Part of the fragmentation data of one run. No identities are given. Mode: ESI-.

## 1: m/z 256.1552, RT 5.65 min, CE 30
mz=59.015 int=999

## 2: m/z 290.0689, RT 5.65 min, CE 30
mz=70.030 int=999 | mz=120.011 int=278 | mz=128.036 int=891 | mz=141.056 int=362 | mz=148.010 int=803

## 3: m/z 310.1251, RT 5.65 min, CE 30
mz=41.014 int=97 | mz=88.039 int=999 | mz=130.059 int=636 | mz=157.059 int=191 | mz=170.032 int=992

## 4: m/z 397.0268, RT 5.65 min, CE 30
mz=146.079 int=31 | mz=317.053 int=999

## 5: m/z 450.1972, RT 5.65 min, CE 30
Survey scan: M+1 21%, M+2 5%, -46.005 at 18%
mz=281.105 int=999

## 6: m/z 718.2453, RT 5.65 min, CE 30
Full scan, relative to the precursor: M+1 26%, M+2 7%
mz=88.038 int=35 | mz=130.060 int=80 | mz=130.068 int=38 | mz=587.175 int=999

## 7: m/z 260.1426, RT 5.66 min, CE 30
mz=42.000 int=57 | mz=129.037 int=99 | mz=130.084 int=498 | mz=131.094 int=999

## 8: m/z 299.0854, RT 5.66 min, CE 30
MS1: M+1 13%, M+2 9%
mz=59.014 int=63 | mz=88.039 int=999 | mz=130.061 int=186

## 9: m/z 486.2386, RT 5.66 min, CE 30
mz=236.918 int=297 | mz=241.067 int=999

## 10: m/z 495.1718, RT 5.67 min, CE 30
mz=59.014 int=133 | mz=465.173 int=999

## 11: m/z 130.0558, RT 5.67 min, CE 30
mz=41.015 int=667 | mz=82.038 int=62 | mz=88.040 int=999 | mz=128.037 int=291

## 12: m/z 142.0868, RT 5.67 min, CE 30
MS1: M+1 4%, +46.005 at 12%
mz=41.999 int=999

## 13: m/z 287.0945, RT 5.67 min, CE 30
mz=141.032 int=999

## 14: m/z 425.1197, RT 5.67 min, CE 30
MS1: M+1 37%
mz=425.154 int=999

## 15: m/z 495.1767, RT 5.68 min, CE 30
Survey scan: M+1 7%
mz=60.992 int=38 | mz=421.191 int=99 | mz=442.167 int=101 | mz=477.176 int=70 | mz=495.183 int=999

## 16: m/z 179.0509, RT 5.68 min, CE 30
mz=59.013 int=999 | mz=61.989 int=71 | mz=73.032 int=128 | mz=75.013 int=52 | mz=76.968 int=79 | mz=90.971 int=400

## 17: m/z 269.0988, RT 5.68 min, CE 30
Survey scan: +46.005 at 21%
mz=59.015 int=149 | mz=74.025 int=999

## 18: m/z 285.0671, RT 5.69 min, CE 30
mz=71.014 int=321 | mz=74.020 int=273 | mz=74.027 int=382 | mz=80.964 int=657 | mz=88.038 int=238 | mz=125.025 int=532 | mz=148.989 int=77 | mz=164.988 int=733 | mz=178.015 int=423 | mz=225.011 int=999

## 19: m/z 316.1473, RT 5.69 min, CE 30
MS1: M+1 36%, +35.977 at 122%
mz=41.999 int=77 | mz=59.016 int=160 | mz=75.001 int=52 | mz=78.956 int=212 | mz=98.026 int=266 | mz=130.051 int=204 | mz=136.974 int=105 | mz=154.002 int=999 | mz=166.983 int=154 | mz=171.005 int=390 | mz=183.111 int=323 | mz=219.104 int=177 | mz=235.953 int=183 | mz=256.236 int=382 | mz=279.953 int=299 | mz=281.107 int=800 | mz=281.133 int=300

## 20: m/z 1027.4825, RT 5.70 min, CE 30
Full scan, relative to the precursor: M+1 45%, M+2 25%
mz=1027.493 int=999 | mz=1027.608 int=44 | mz=1027.965 int=5

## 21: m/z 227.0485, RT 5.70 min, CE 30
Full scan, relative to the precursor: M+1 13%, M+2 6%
mz=109.041 int=474 | mz=121.027 int=999 | mz=128.033 int=856 | mz=153.004 int=936

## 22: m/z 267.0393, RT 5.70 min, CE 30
mz=59.015 int=371 | mz=175.051 int=999

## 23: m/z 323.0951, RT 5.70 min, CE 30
mz=59.016 int=392 | mz=71.010 int=704 | mz=85.035 int=171 | mz=99.040 int=416 | mz=113.023 int=493 | mz=137.028 int=217 | mz=142.982 int=999 | mz=172.921 int=244 | mz=224.938 int=279

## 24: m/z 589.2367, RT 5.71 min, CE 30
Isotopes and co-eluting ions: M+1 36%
mz=57.972 int=38 | mz=418.177 int=153 | mz=589.228 int=999

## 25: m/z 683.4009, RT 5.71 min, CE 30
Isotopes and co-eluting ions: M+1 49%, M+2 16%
mz=653.396 int=93 | mz=683.404 int=999

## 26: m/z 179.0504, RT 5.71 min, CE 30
mz=59.016 int=999 | mz=75.009 int=256 | mz=90.970 int=564

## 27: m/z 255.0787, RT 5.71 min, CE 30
mz=255.233 int=999

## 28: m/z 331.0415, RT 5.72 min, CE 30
mz=78.960 int=188 | mz=171.007 int=552 | mz=248.982 int=999

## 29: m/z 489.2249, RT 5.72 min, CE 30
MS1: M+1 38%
mz=160.078 int=36 | mz=187.109 int=116 | mz=445.197 int=999

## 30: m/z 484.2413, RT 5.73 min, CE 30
mz=60.992 int=70 | mz=152.079 int=367 | mz=199.044 int=336 | mz=440.259 int=999

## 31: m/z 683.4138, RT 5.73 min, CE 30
mz=681.236 int=156 | mz=683.404 int=999

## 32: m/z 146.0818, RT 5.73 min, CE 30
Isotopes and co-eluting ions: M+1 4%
mz=59.012 int=999

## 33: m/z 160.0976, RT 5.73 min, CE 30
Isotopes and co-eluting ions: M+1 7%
mz=59.015 int=999

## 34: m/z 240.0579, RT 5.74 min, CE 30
mz=61.988 int=999

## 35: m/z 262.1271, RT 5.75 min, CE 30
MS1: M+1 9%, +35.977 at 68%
mz=57.035 int=999

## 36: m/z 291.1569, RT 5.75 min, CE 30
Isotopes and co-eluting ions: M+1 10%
mz=88.041 int=363 | mz=116.029 int=166 | mz=128.040 int=117 | mz=130.049 int=999

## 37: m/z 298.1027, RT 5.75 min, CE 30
mz=95.061 int=283 | mz=118.049 int=866 | mz=157.062 int=999

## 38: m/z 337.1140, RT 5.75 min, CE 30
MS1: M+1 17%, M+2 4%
mz=59.012 int=110 | mz=95.066 int=228 | mz=101.024 int=72 | mz=157.060 int=999 | mz=174.013 int=356 | mz=277.047 int=60

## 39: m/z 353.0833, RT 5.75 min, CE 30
mz=57.033 int=226 | mz=60.996 int=156 | mz=101.028 int=751 | mz=157.058 int=999

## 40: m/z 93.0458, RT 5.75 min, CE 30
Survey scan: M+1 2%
mz=66.037 int=999 | mz=93.046 int=593

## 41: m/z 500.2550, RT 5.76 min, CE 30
mz=157.055 int=181 | mz=385.230 int=170 | mz=500.254 int=999

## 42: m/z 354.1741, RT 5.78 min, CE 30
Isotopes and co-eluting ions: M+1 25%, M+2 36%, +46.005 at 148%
mz=95.061 int=152 | mz=157.061 int=999 | mz=337.083 int=32

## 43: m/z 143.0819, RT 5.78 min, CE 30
mz=59.017 int=999

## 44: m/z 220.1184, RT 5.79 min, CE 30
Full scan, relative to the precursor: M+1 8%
mz=59.014 int=999

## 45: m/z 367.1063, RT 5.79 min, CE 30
mz=149.074 int=999

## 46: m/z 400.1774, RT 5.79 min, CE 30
mz=228.101 int=999

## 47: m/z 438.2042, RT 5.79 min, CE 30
mz=153.075 int=161 | mz=438.208 int=999

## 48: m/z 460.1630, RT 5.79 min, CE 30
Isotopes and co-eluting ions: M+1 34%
mz=59.017 int=353 | mz=89.021 int=434 | mz=118.051 int=999 | mz=179.052 int=205 | mz=275.071 int=508

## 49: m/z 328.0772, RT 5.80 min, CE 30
mz=61.989 int=999 | mz=149.076 int=443

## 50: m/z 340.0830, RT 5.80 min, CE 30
mz=248.975 int=999

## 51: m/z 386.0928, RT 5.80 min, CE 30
mz=61.989 int=999 | mz=243.104 int=188

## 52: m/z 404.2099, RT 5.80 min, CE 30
mz=61.988 int=519 | mz=81.047 int=74 | mz=140.036 int=129 | mz=149.076 int=999 | mz=167.082 int=424 | mz=200.055 int=77 | mz=243.097 int=831 | mz=326.054 int=99

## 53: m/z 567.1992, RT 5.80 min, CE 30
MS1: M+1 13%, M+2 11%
mz=149.075 int=153 | mz=167.081 int=32 | mz=243.101 int=999

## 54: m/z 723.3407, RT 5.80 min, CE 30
mz=620.760 int=320 | mz=620.791 int=999 | mz=621.294 int=160 | mz=642.806 int=325

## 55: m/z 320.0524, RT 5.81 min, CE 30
mz=317.057 int=999

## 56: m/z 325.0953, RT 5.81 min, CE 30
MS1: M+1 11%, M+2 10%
mz=109.074 int=427 | mz=149.071 int=999

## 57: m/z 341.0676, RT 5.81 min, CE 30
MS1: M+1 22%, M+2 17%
mz=89.006 int=999 | mz=149.071 int=970 | mz=263.026 int=859

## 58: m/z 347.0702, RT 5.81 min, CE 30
mz=161.061 int=230 | mz=248.973 int=999 | mz=250.045 int=143

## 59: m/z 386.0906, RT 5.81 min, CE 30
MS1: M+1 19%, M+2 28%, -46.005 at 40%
mz=61.989 int=999

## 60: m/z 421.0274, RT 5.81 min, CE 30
mz=125.025 int=317 | mz=127.054 int=160 | mz=164.068 int=999 | mz=225.001 int=851

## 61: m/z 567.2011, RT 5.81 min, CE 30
mz=149.072 int=321 | mz=225.091 int=197 | mz=243.098 int=999

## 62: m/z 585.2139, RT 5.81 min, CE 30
mz=149.076 int=345 | mz=243.096 int=999

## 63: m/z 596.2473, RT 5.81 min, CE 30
mz=149.070 int=469 | mz=243.096 int=999 | mz=243.112 int=599

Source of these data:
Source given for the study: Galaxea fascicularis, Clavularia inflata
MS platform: ABI Sciex 6600 TripleTOF
Treatment: control (27 °C)
Time: 72 h
Material: whole coral holobiont
Method: HILIC, negative mode
Sample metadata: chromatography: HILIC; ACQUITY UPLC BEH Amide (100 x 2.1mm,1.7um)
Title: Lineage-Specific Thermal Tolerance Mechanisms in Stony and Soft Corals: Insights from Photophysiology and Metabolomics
